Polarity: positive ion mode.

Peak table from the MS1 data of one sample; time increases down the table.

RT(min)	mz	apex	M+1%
16.19	429.318	8.4e1	-
16.19	413.383	8.4e1	-
16.19	405.327	6.6e1	-
16.19	720.727	5.4e1	-
16.19	217.111	4.3e1	-
16.20	638.653	2.1e2	-
16.20	436.392	1.6e2	-
16.20	640.579	1.5e2	-
16.20	651.652	1.3e2	-
16.20	500.414	1.1e2	-
16.20	584.617	9.0e1	-
16.20	182.978	7.7e1	-
16.20	717.556	7.4e1	-
16.20	291.260	5.5e1	-
16.20	390.300	5.0e1	-
16.21	489.416	1.9e2	-
16.21	633.608	1.9e2	-
16.21	670.604	1.8e2	-
16.21	652.672	1.5e2	-
16.21	367.311	1.4e2	-
16.21	433.353	1.4e2	-
16.21	649.645	1.3e2	-
16.21	456.448	1.3e2	-
16.21	601.443	1.2e2	-
16.21	704.701	9.8e1	56
16.21	689.672	8.5e1	-
16.21	639.666	8.4e1	-
16.22	379.310	1.7e2	-
16.22	485.389	1.6e2	-
16.22	422.374	1.3e2	-
16.22	625.643	1.2e2	-
16.22	500.422	1.1e2	-
16.22	638.551	1.0e2	-
16.22	394.346	1.0e2	-
16.22	652.564	8.1e1	-
16.22	472.483	6.9e1	-
16.22	273.174	6.5e1	-
16.22	313.243	6.3e1	-
16.22	721.677	5.2e1	-
16.23	449.386	1.9e2	-
16.23	698.631	1.5e2	60
16.23	411.367	1.4e2	-
16.23	456.457	1.1e2	-
16.23	611.636	9.6e1	-
16.23	598.632	7.7e1	-
16.23	444.360	7.4e1	-
16.23	679.697	7.1e1	-
16.23	399.362	6.6e1	-
16.23	701.562	6.1e1	-
16.23	661.503	5.9e1	-
16.23	413.286	5.3e1	-
16.23	667.698	5.2e1	-
16.23	734.738	4.5e1	-
16.24	453.412	1.7e2	-
16.24	425.383	1.5e2	-
16.24	668.613	1.5e2	41
16.24	459.365	1.5e2	-
16.24	513.520	1.4e2	-
16.24	514.439	1.3e2	-
16.24	659.630	1.0e2	-
16.24	431.346	8.4e1	-
16.24	485.495	7.7e1	-
16.24	718.720	7.2e1	-
16.24	402.305	6.1e1	-
16.24	384.363	5.1e1	-
16.24	531.464	1.9e2	-
16.24	642.594	1.8e2	-
16.24	631.594	1.6e2	-
16.24	712.636	1.3e2	-
16.24	513.419	1.3e2	-
16.24	675.658	1.1e2	-
16.24	569.468	1.1e2	-
16.24	556.589	9.7e1	-
16.24	921.722	7.5e1	-
16.24	352.310	6.6e1	-
16.24	383.335	5.4e1	-
16.24	704.534	4.7e1	-
16.25	559.490	1.8e2	-
16.25	473.379	1.5e2	-
16.25	666.689	1.1e2	-
16.25	593.162	8.8e1	-
16.25	472.394	8.7e1	-
16.25	381.325	8.4e1	-
16.25	644.498	7.9e1	-
16.25	282.283	6.8e1	-
16.25	714.572	6.4e1	-
16.25	626.668	6.3e1	-
16.25	791.589	6.1e1	-
16.25	864.651	4.4e1	-
16.26	477.415	1.9e2	-
16.26	503.436	1.8e2	-
16.26	483.463	1.6e2	-
16.26	498.406	1.5e2	-
16.26	686.655	1.3e2	51
16.26	446.379	1.2e2	-
16.26	443.346	1.1e2	-
16.26	700.669	9.6e1	-
16.26	389.290	7.7e1	-
16.26	680.711	7.4e1	-
16.26	382.340	6.9e1	-
16.26	691.693	6.4e1	-
16.26	697.621	6.1e1	-
16.27	584.522	2.0e2	-
16.27	670.618	1.6e2	-
16.27	453.423	1.4e2	-
16.27	596.509	1.1e2	-
16.27	625.652	9.8e1	-
16.27	427.400	8.7e1	-
16.27	400.392	4.2e1	-
16.28	561.518	2.0e2	-
16.28	527.438	1.5e2	-
16.28	601.553	1.4e2	-
16.28	627.559	9.3e1	-
16.28	407.346	8.4e1	-
16.28	677.679	7.6e1	-
16.28	533.372	7.0e1	-
16.28	553.445	6.7e1	-
16.28	141.966	5.8e1	-
16.28	398.376	5.8e1	-
16.29	439.398	1.4e2	-
16.29	527.540	1.2e2	-
16.29	598.641	6.3e1	-
16.29	693.709	4.8e1	-
16.29	370.338	4.5e1	-
16.29	483.473	1.3e2	-
16.29	637.642	1.3e2	-
16.29	637.269	6.0e1	-
16.30	630.283	1.5e2	-
16.30	663.221	1.3e2	-
16.30	556.580	1.1e2	-
16.30	446.369	1.1e2	-
16.31	694.293	1.0e2	-
16.31	486.400	9.4e1	-
16.31	575.435	8.4e1	-
16.31	645.254	8.3e1	-
16.31	654.275	7.5e1	-
16.31	601.463	6.4e1	-
16.31	1095.689	6.4e1	-
16.31	665.217	5.6e1	-
16.32	1235.556	1.7e2	90
16.32	638.279	1.7e2	-
16.32	1261.553	1.5e2	73
16.32	689.285	1.3e2	49
16.32	608.865	1.2e2	-
16.32	621.277	1.2e2	-
16.32	1245.568	9.7e1	86
16.32	678.286	8.4e1	-
16.32	705.282	8.2e1	-
16.32	661.226	6.9e1	-
16.32	605.280	6.4e1	-
16.32	1228.559	5.1e1	-
16.33	671.275	2.0e2	51
16.33	784.568	8.3e1	-
16.33	964.718	6.6e1	-
16.33	767.536	6.4e1	-
16.33	1083.684	5.5e1	-
16.34	396.343	1.8e2	-
16.34	615.530	1.7e2	-
16.34	335.282	1.3e2	-
16.34	713.653	5.8e1	-
16.35	338.348	6.0e1	-
16.35	441.380	1.8e2	-
16.35	557.473	1.7e2	-
16.35	470.468	1.4e2	-
16.35	682.623	1.3e2	-
16.35	921.701	1.0e2	-
16.35	655.585	9.5e1	-
16.35	428.424	5.9e1	-
16.35	378.313	5.5e1	-
16.36	584.513	1.9e2	-
16.36	638.657	1.9e2	-
16.36	876.661	1.9e2	59
16.36	940.595	1.8e2	-
16.36	335.285	1.5e2	-
16.36	947.512	1.2e2	75
16.36	541.438	1.1e2	-
16.36	952.599	1.1e2	-
16.36	596.511	1.1e2	-
16.36	659.629	1.0e2	-
16.36	677.671	9.3e1	-
16.36	573.427	9.0e1	-
16.36	616.465	9.0e1	-
16.36	420.362	7.6e1	-
16.36	103.961	7.4e1	-
16.36	737.504	6.3e1	-
16.36	413.293	4.9e1	-
16.36	470.375	4.4e1	-
16.37	860.497	1.9e2	46
16.37	970.606	1.6e2	58
16.37	623.627	1.4e2	-
16.37	854.475	1.4e2	-
16.37	934.543	1.4e2	-
16.37	627.553	1.3e2	-
16.37	820.470	1.2e2	-
16.37	905.493	1.2e2	-
16.37	367.307	1.1e2	-
16.37	894.505	1.0e2	-
16.37	996.625	9.4e1	-
16.37	865.465	9.2e1	-
16.37	368.320	7.3e1	-
